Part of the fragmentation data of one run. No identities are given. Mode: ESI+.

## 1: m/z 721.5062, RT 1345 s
vs, >70%: 184.0736
s, 30-70%: 138.0026, 328.9190, 609.3520, 669.6766
m, 10-30%: 129.8383, 210.2260, 214.8411, 297.7106

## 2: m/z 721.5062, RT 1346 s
vs, >70%: 663.2563, 703.5805
s, 30-70%: 636.4363, 661.4291, 702.7534, 704.5385
m, 10-30%: 478.5543, 549.1034, 561.9728, 602.0123, 637.1151, 639.3600, 645.1643, 664.4586, 665.5544, 685.2895, 686.1639, 713.0639

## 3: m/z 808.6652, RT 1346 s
vs, >70%: 184.0730, 625.5726
m, 10-30%: 146.9811, 185.0768, 186.0778, 262.2530, 749.5611, 790.4637, 808.6554
w, <10%: 107.0589, 214.2108, 264.2697, 308.7058, 338.9894, 347.1687, 460.2978, 555.1416, 624.5580

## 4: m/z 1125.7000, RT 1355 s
vs, >70%: 955.5117, 1011.5417
m, 10-30%: 899.3917, 1067.6014
w, <10%: 843.4703

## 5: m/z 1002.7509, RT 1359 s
vs, >70%: 254.2477
s, 30-70%: 983.7022
m, 10-30%: 262.2527, 263.2569, 984.6978
w, <10%: 126.8502, 227.1320, 282.2804, 376.7983, 397.8579, 524.5443, 650.5312, 790.3463, 824.5546, 867.9979, 869.6051, 911.6661, 994.2949

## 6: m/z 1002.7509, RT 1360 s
vs, >70%: 254.2062
m, 10-30%: 651.5853
w, <10%: 748.5636, 749.5751, 983.8663, 984.8641, 985.7209

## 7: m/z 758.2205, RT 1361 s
vs, >70%: 281.0512
s, 30-70%: 149.0448, 221.0844, 299.0616, 341.0179, 355.0699, 359.0286, 415.0365
m, 10-30%: 147.0656, 225.0429, 239.0950, 285.0097, 326.9655, 344.9761, 429.0892
w, <10%: 207.0321, 266.9993, 475.0042

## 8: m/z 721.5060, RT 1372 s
vs, >70%: 117.9725, 181.1225, 315.3240, 589.0643
s, 30-70%: 225.8709, 228.2878, 308.7254

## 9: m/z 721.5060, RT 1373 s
vs, >70%: 661.4960, 663.3536
s, 30-70%: 636.6180, 665.6341, 685.3113, 702.9437, 703.7849, 704.7027
m, 10-30%: 531.5672, 545.4329, 587.9512, 623.6575, 643.9425, 660.4994, 662.3086, 675.5504, 687.6008, 707.0809

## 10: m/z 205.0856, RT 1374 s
vs, >70%: 205.0858
w, <10%: 129.9127

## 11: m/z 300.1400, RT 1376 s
vs, >70%: 282.2686, 283.2505
s, 30-70%: 240.1824
m, 10-30%: 239.1280, 241.1297, 243.2836, 254.2647
w, <10%: 168.2015, 189.0145, 197.0903, 199.0972, 215.0433, 242.2084, 245.1537, 259.0818, 265.1895, 271.3394, 283.9787

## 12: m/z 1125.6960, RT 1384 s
vs, >70%: 1067.8236
m, 10-30%: 1011.8250, 1040.9279, 1076.0017, 1107.9403
w, <10%: 471.8372, 677.4959, 717.5197, 835.7970, 883.6177, 885.1890, 899.6263, 911.8259, 1062.9825, 1065.0459, 1089.7928, 1090.8782, 1095.7766

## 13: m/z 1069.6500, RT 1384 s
vs, >70%: 901.4628, 957.5245
s, 30-70%: 844.3975, 845.4004, 900.4599
m, 10-30%: 956.5234, 1013.5889
w, <10%: 788.3358, 789.3375, 843.3976, 1012.5828

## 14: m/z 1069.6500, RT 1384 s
vs, >70%: 1013.6084
m, 10-30%: 957.5560, 1012.8889
w, <10%: 956.6345

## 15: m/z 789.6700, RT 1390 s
vs, >70%: 184.0525
m, 10-30%: 185.0070, 733.2748, 771.6503
w, <10%: 186.0209

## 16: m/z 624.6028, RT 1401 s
vs, >70%: 588.3250, 606.6155
s, 30-70%: 313.3033, 314.2863, 445.2546, 492.2841, 550.4528, 564.4049, 566.4479, 568.3533, 594.8867, 596.7236, 607.2205, 616.3863
m, 10-30%: 311.1180, 416.1363, 511.4025, 589.3062

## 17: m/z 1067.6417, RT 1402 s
vs, >70%: 955.5177
m, 10-30%: 899.4562, 1011.5811
w, <10%: 843.3940

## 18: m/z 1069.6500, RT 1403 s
vs, >70%: 957.5247
m, 10-30%: 901.4633, 956.5239, 1013.5896
w, <10%: 845.4028, 900.4600

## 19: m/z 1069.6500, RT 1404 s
vs, >70%: 1013.6506
m, 10-30%: 957.5960, 1012.9993
w, <10%: 956.6096, 1014.4749

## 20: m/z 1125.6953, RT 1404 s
vs, >70%: 1067.6099
m, 10-30%: 1069.6543, 1089.6199, 1090.6364, 1095.8613, 1107.8260
w, <10%: 744.4200, 771.6793, 772.4745, 1011.6010, 1023.2910, 1039.7843, 1051.3278, 1075.0186, 1081.7808, 1091.6294, 1096.5149, 1098.1001

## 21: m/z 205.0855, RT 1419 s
vs, >70%: 205.0858, 205.1222
m, 10-30%: 205.0551, 205.1515, 205.1933
w, <10%: 204.1743

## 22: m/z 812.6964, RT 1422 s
vs, >70%: 632.6331
s, 30-70%: 184.0733
m, 10-30%: 284.2945
w, <10%: 139.1608, 250.1108, 254.9290, 266.2836, 299.0676, 302.3056, 312.9297, 373.7710, 408.7660, 502.7190, 503.4729, 543.9295, 575.1630, 794.6793, 812.7021

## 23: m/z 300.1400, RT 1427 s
vs, >70%: 283.2400
m, 10-30%: 137.0751, 172.0297, 174.1512, 199.2308, 242.0324, 258.1432, 282.3445
w, <10%: 125.0732, 157.0774, 157.9455, 190.1978, 198.1576, 239.2347, 265.0672, 268.2048, 269.2537, 281.6985

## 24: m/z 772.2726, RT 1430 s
vs, >70%: 221.0844
s, 30-70%: 149.0449, 225.0429, 281.0512
m, 10-30%: 147.0656, 207.0324, 239.0952, 295.1033, 299.0616
w, <10%: 167.0553, 209.0115, 355.0700, 369.1220

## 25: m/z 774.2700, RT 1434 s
vs, >70%: 221.0846
s, 30-70%: 149.0449, 225.0427
m, 10-30%: 147.0650, 207.0324, 222.0842, 223.0805, 226.0439, 227.0390, 239.0952, 281.0508, 282.0500, 283.0475, 295.1049, 297.1009, 299.0607, 521.2619, 522.2674

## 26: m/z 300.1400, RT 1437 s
vs, >70%: 300.1377
m, 10-30%: 282.2618, 283.2492
w, <10%: 94.0074, 106.0897, 143.0532, 162.1003, 169.1282, 177.0792, 236.2643, 239.9308, 241.0841, 245.1318, 252.3032, 254.2098, 258.0931, 258.9453, 265.2911

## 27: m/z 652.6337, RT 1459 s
vs, >70%: 635.4122
s, 30-70%: 634.7359
m, 10-30%: 297.0691, 368.2872, 592.3539, 594.1205
w, <10%: 338.2838, 364.2453, 478.8549, 509.2184, 522.5975, 565.5787, 567.1949, 570.4081, 595.1500, 616.7604, 620.6445, 643.8251

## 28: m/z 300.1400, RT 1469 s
vs, >70%: 283.1809
s, 30-70%: 185.1268, 240.1058, 243.0872, 245.0953, 282.1541
m, 10-30%: 202.9083, 210.2527, 225.0887, 240.9385, 242.0860, 254.2745, 264.8424, 271.0110, 283.8340
w, <10%: 136.0441, 145.0895, 259.0243

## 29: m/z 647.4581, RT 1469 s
vs, >70%: 647.4597
m, 10-30%: 441.2923
w, <10%: 147.1171, 189.1642, 291.1150, 347.1778, 348.1811, 385.2296, 403.2404, 442.2961, 591.3978, 592.4012

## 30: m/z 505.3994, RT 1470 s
vs, >70%: 487.4354, 488.3530
s, 30-70%: 253.0431, 445.1374, 447.1754, 496.8531, 497.4868
m, 10-30%: 263.0979, 269.2697, 337.8184, 384.9456, 407.2544, 421.1935, 446.2119, 448.0069, 469.3339, 484.1317, 491.0836

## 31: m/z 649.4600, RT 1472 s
vs, >70%: 649.4660
m, 10-30%: 442.2960
w, <10%: 147.1171, 189.1643, 347.1776, 348.1812, 349.1842, 385.2291, 386.2335, 403.2402, 404.2441, 441.2924, 443.2990, 592.4009, 593.4041

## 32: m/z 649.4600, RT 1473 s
vs, >70%: 442.3531
s, 30-70%: 441.3998, 592.4635
w, <10%: 347.2939, 348.3218, 385.2925, 386.3092, 443.3192, 591.5687, 593.4435

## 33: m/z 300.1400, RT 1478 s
vs, >70%: 283.2075
s, 30-70%: 265.1562
m, 10-30%: 208.1826, 236.8352, 239.1046, 240.1793, 241.0629, 243.0158, 264.1505
w, <10%: 114.0573, 156.1025, 195.1459, 211.0610, 212.1988, 215.2301, 236.1155, 272.7269

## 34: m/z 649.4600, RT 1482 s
vs, >70%: 442.2820
s, 30-70%: 441.2748, 443.2626
m, 10-30%: 386.2195, 592.3832, 593.3835
w, <10%: 348.1246, 385.2456

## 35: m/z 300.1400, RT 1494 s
vs, >70%: 283.1955
m, 10-30%: 128.1695, 142.9629, 168.0737, 225.2472, 237.0540, 241.0397, 242.0875, 282.2896
w, <10%: 157.9790, 178.1652, 182.0460, 208.0278, 212.1877, 245.2337, 254.2366, 257.2911, 258.2491

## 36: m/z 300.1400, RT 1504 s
vs, >70%: 282.2393
s, 30-70%: 90.0978, 254.1373, 283.1223
m, 10-30%: 123.0057, 133.0223, 175.0082, 181.2063, 239.1320, 255.2259, 258.1952, 272.1084
w, <10%: 118.1602, 169.1875, 210.1750, 232.2563, 242.8360, 257.1160

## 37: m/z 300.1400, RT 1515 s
vs, >70%: 282.2747, 283.2578
m, 10-30%: 168.2120, 210.1357, 240.0667, 242.0891, 271.3420
w, <10%: 93.0568, 147.1577, 161.0771, 191.1606, 208.1249, 212.2458, 226.2057, 237.2202, 243.0973, 245.2734, 259.0683

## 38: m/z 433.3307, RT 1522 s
vs, >70%: 141.0758, 275.0805, 289.2135
s, 30-70%: 85.1081, 127.0678
m, 10-30%: 99.1056, 149.0059, 293.1968, 307.2032, 415.2662, 416.2401
w, <10%: 288.3457, 320.9405, 322.9845, 373.2024, 375.0692, 397.2314

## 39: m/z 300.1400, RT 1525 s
vs, >70%: 283.2348
s, 30-70%: 282.2663
m, 10-30%: 194.2490, 214.2644, 237.2580, 240.0555, 254.2550
w, <10%: 107.1163, 152.1715, 178.0170, 223.0585, 243.1639, 255.1080, 259.1784, 266.1169, 272.3122, 281.1959, 291.9216

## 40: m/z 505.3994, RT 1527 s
vs, >70%: 487.4080, 505.3957
m, 10-30%: 253.1196, 421.2383, 445.3546, 446.5349, 447.3894, 488.3092, 497.0645
w, <10%: 266.9237, 268.9692, 329.2979, 387.1535, 411.3224, 461.2622, 469.2429, 470.1537, 474.9192

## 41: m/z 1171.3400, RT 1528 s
vs, >70%: 1114.9709
s, 30-70%: 1153.1565, 1154.1372
m, 10-30%: 519.3263, 919.7925, 960.9809, 1086.5337, 1090.3115, 1111.0952, 1113.7621, 1115.8917, 1132.0679, 1135.5339, 1143.3800
w, <10%: 1001.7836, 1055.7048, 1098.2629, 1136.8032

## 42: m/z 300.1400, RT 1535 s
vs, >70%: 282.1548, 283.1980
m, 10-30%: 124.0450, 168.1164, 194.2087, 200.0356, 214.8084, 239.9956, 241.2777, 265.1632
w, <10%: 153.1048, 183.1526, 195.9897, 213.2661, 214.0383, 241.9785, 263.3030, 272.1641

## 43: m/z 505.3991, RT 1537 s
vs, >70%: 505.3962
s, 30-70%: 487.2985, 496.7149
m, 10-30%: 253.0833, 445.0967, 447.2127, 488.3560
w, <10%: 267.0948, 351.2387, 417.4734, 420.9662, 440.9166, 448.5360, 459.5025, 467.4747, 469.1827, 482.1260, 497.6702

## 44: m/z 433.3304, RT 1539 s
vs, >70%: 141.1142, 275.0804, 289.1125
s, 30-70%: 127.1187
m, 10-30%: 99.1177, 149.0548, 293.1863, 307.1295, 320.9564, 415.2129, 416.3082
w, <10%: 323.0618, 373.2643, 375.1984

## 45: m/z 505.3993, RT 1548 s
vs, >70%: 487.4424
s, 30-70%: 253.0449, 488.3931, 496.8552
m, 10-30%: 235.1833, 267.2260, 283.1285, 417.1462, 445.1652, 447.0604, 447.8822, 449.4149, 469.2273, 497.4932
w, <10%: 161.1360, 441.2203, 459.4282, 499.1203

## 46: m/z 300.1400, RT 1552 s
vs, >70%: 282.3465
s, 30-70%: 254.2118, 283.2251
m, 10-30%: 179.1295, 240.0089, 243.2378, 247.1071, 257.9724
w, <10%: 178.0703, 190.1071, 212.1135, 244.7672, 253.2596, 255.1856, 256.0706, 264.2904, 265.1498

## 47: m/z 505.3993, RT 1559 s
vs, >70%: 487.7497, 497.0457
s, 30-70%: 253.0935, 447.3439, 449.1948, 487.0360, 488.4758
m, 10-30%: 267.0901, 297.1773, 369.2000, 387.2822, 393.3993, 405.2187, 443.9103, 445.0538, 446.0839, 459.4772, 469.2649

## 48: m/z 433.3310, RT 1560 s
vs, >70%: 141.1161, 275.1691, 289.0950
s, 30-70%: 85.1170, 127.0982, 307.2056
m, 10-30%: 99.0809, 149.0134, 293.1321, 415.3492, 416.1981
w, <10%: 320.9546, 322.9561, 373.1952, 375.0727, 397.2749

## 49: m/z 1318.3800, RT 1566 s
vs, >70%: 1300.1992
s, 30-70%: 1282.2302, 1301.0549
m, 10-30%: 946.4724, 969.5847, 1129.0425, 1155.4216, 1183.1340, 1185.8604, 1201.9646, 1234.0942, 1260.6523, 1261.7155, 1263.1434, 1301.8087, 1303.6965, 1309.6852, 1315.8068

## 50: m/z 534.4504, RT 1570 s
vs, >70%: 516.5722
s, 30-70%: 186.1814, 517.4442
m, 10-30%: 235.2066, 415.3044, 449.2043, 458.5496, 474.3660, 475.0988, 476.2086, 477.1043, 490.5100, 499.2820, 504.5031, 515.8433, 525.2722, 526.0013
w, <10%: 492.1135

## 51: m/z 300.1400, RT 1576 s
vs, >70%: 283.1201
s, 30-70%: 282.2077
m, 10-30%: 171.0144, 213.2336, 240.1150, 241.0536, 242.0885, 243.0970, 254.2871, 265.2863
w, <10%: 114.1346, 125.1167, 199.9461, 202.1078, 215.0030, 226.2335, 257.9852, 283.7278

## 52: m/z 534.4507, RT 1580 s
vs, >70%: 516.3478, 517.3666
s, 30-70%: 186.0588, 449.1413, 476.3395, 525.8655
m, 10-30%: 256.2539, 333.1909, 435.3758, 446.8930, 458.5300, 474.2064, 475.3200, 477.1202, 478.2073, 498.3194, 499.3050, 518.2015

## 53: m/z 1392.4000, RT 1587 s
vs, >70%: 1375.1100
s, 30-70%: 1306.5858, 1327.1724, 1329.0107, 1374.1929
m, 10-30%: 611.4312, 1044.0342, 1198.5092, 1255.9419, 1260.8004, 1297.1412, 1314.7621, 1325.9658, 1331.8868, 1334.3552, 1346.0826, 1356.2489, 1373.1089

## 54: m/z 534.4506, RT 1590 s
vs, >70%: 534.4446
m, 10-30%: 516.3054, 517.2248
w, <10%: 186.0677, 271.1433, 281.1452, 391.2618, 439.1809, 449.0600, 461.3883, 474.1961, 475.2795, 476.3247, 477.2531, 498.1688, 499.3073, 525.2881, 526.0049

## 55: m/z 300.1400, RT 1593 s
vs, >70%: 300.1370
m, 10-30%: 283.2506
w, <10%: 106.0706, 114.0903, 129.0987, 182.2256, 183.0923, 199.1163, 225.0957, 226.2703, 232.1840, 237.0938, 239.1536, 240.0427, 241.2148, 246.0512, 258.2264, 282.2460

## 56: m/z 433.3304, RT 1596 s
vs, >70%: 141.1005, 275.0720, 289.1506
s, 30-70%: 85.1005, 127.0659
m, 10-30%: 99.0702, 148.9358, 293.2282, 307.1493, 415.2218, 416.3059, 433.3304
w, <10%: 177.0871, 288.1863, 321.0007, 322.9480, 373.1225, 375.1410

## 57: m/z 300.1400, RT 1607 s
vs, >70%: 283.2569
s, 30-70%: 282.3210
m, 10-30%: 195.0082, 196.0927, 211.9874, 226.2494, 240.1570, 241.2108, 245.0388
w, <10%: 166.0897, 210.0160, 222.7713, 237.1440, 254.2678, 258.2209, 263.9871, 268.3239, 281.1169

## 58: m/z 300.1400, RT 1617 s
vs, >70%: 282.2587
s, 30-70%: 215.1157, 226.2481, 232.2898, 244.1199, 255.2255, 257.7805, 272.1603, 276.9996
m, 10-30%: 123.0329, 130.1451, 184.1295, 204.1195, 241.1744, 242.2111, 245.0364, 246.2478, 270.9435

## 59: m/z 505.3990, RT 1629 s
vs, >70%: 488.2679, 505.3966
s, 30-70%: 253.0911, 487.2967, 497.2431
m, 10-30%: 269.0591, 445.2331, 447.3259
w, <10%: 265.1823, 267.2094, 335.2358, 403.7397, 417.0825, 418.2241, 420.2186, 437.1151, 446.2517, 461.4185

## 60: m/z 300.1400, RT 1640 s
vs, >70%: 282.2831, 283.2660
s, 30-70%: 240.1183
m, 10-30%: 200.2232, 205.2453, 242.0045, 243.1802, 258.2833, 259.1730, 292.2672
w, <10%: 114.0839, 147.1573, 161.0329, 171.1554, 202.2411, 209.2517, 229.2122, 257.2434

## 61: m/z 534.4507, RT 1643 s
vs, >70%: 516.4755
s, 30-70%: 517.2867
m, 10-30%: 264.2591, 474.2636, 475.2724, 476.4209, 477.2302, 525.7288
w, <10%: 186.0612, 253.1773, 278.3466, 309.2889, 346.2444, 397.1547, 449.0989, 460.6776, 461.5528, 489.5052

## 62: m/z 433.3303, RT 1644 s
vs, >70%: 127.0875, 141.0836, 275.0908, 289.0666
s, 30-70%: 85.0941
m, 10-30%: 99.0965, 149.0709, 293.2071, 307.1615, 320.9248, 415.3025, 416.2569
w, <10%: 322.9098, 373.1557, 375.1517

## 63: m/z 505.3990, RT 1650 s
vs, >70%: 487.5324, 497.1271
s, 30-70%: 253.0842, 269.0208, 488.4559
m, 10-30%: 267.1231, 319.1870, 329.3659, 348.1866, 367.2486, 393.2640, 417.2736, 421.1730, 431.4557, 445.2608, 447.3198, 463.2522, 469.3916

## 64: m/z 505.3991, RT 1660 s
vs, >70%: 487.3078, 488.3760, 505.3922
s, 30-70%: 252.9888, 496.7122
m, 10-30%: 266.9472, 376.3176, 428.2822, 445.2744
w, <10%: 393.3633, 395.1407, 401.4279, 420.1298, 459.3093, 463.0354, 469.2905, 489.0030, 498.6864

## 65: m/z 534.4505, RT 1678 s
vs, >70%: 534.4547
s, 30-70%: 517.3344
m, 10-30%: 186.1144, 474.6809, 476.0284, 477.0870, 516.4708
w, <10%: 256.2573, 265.2629, 309.0653, 415.3209, 429.2601, 449.1199, 460.4637, 492.2676, 498.1879, 499.2020, 525.5999

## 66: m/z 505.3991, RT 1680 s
vs, >70%: 505.3952
s, 30-70%: 447.3403, 487.3447, 488.4151, 497.0941
m, 10-30%: 253.0413, 269.0278, 301.1746, 321.0505, 379.4245, 387.1532, 411.3636, 445.2378, 446.5435, 469.2928
w, <10%: 162.9644, 267.2116, 313.3535

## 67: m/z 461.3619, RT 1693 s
vs, >70%: 141.0996, 289.0772, 303.0987
s, 30-70%: 85.0884, 99.0890, 155.1276, 307.1172, 321.1928
w, <10%: 83.0932, 113.0977, 149.0417, 167.0300, 287.9230, 401.1140, 403.1667, 443.3835

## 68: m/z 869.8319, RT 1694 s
vs, >70%: 582.5499
s, 30-70%: 584.5660
m, 10-30%: 583.5534
w, <10%: 95.0852, 97.1009, 109.1010, 251.2371, 253.2525, 585.5685

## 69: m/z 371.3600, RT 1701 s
vs, >70%: 244.2307
s, 30-70%: 135.1215, 161.1386, 162.1614, 176.1594, 189.1906, 204.1500, 216.1535, 230.2199, 234.2463, 243.2111, 245.2104, 258.2260, 259.2275, 260.2652, 274.2879, 288.2547, 289.3470

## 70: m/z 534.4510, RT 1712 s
vs, >70%: 516.3507, 517.3800
s, 30-70%: 475.3175, 476.1610, 525.8888
m, 10-30%: 186.0596, 228.1066, 251.2031, 256.2657, 305.1333, 415.1530, 435.2987, 447.1454, 449.1321, 474.2933, 477.1909, 491.2604, 499.3623

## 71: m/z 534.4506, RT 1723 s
vs, >70%: 517.3812
s, 30-70%: 476.3785, 516.3905
m, 10-30%: 186.1083, 256.2084, 418.0811, 449.0582, 474.3864, 475.2350, 477.2855, 499.2531, 525.6846
w, <10%: 460.3147, 461.1875, 487.7936, 491.4499, 492.7644, 497.4360

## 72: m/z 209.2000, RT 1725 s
vs, >70%: 148.9742, 191.0389
s, 30-70%: 139.1072, 167.0463, 182.1838
m, 10-30%: 100.1348
w, <10%: 135.1292, 151.1196, 152.1930, 153.0675, 163.2037, 181.2085, 189.8922

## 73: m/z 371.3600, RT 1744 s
vs, >70%: 371.3587
w, <10%: 135.1165, 136.1198, 147.1164, 148.1201, 149.1319, 161.1320, 162.1362, 164.1516, 176.1511, 190.1673, 216.1813, 244.2150, 245.2168, 258.2296, 259.2318, 260.2467, 261.2484

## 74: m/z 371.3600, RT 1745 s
vs, >70%: 244.2503
s, 30-70%: 135.1113, 148.1493, 149.1729, 162.1490, 176.1741, 190.2090, 204.1857, 216.2026, 234.2277, 243.1596, 245.2398, 258.2861, 259.2782, 260.2619, 274.2567, 288.2913, 289.2915

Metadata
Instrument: LTQ Velos ETD
Run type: pooled QC
Method: lipidomics LC-MS/MS positive mode
Dataset: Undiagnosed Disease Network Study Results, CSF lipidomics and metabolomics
